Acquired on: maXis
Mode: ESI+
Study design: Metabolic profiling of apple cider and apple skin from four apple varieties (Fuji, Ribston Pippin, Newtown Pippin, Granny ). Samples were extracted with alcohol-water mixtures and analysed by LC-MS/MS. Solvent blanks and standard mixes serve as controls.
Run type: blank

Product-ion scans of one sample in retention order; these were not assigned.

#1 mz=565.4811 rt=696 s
++++ [over 60%]	565.481
+++ [25 to 60%]	226.952
++ [5 to 25%]	158.962, 90.976, 129.986, 135.005
+ [up to 5%]	563.386, 184.981, 64.976, 282.288

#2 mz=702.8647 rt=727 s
++++ [over 60%]	226.952
++ [5 to 25%]	158.964, 362.926, 294.940, 430.914
+ [up to 5%]	90.977, 227.953

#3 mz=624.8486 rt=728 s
++++ [over 60%]	622.030
++ [5 to 25%]	623.032, 540.006
+ [up to 5%]	226.953, 477.989, 558.016, 475.994

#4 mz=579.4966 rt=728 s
++++ [over 60%]	579.496
++ [5 to 25%]	226.953, 158.964
+ [up to 5%]	90.976, 577.380, 184.889

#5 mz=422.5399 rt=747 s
++++ [over 60%]	149.013, 167.024, 131.002
++ [5 to 25%]	297.991, 393.966, 247.910, 413.976, 164.986, 247.934, 331.954

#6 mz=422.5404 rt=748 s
++++ [over 60%]	149.012, 131.002
+++ [25 to 60%]	167.022
++ [5 to 25%]	413.973, 164.985, 393.964, 269.934, 415.975, 98.976, 169.019
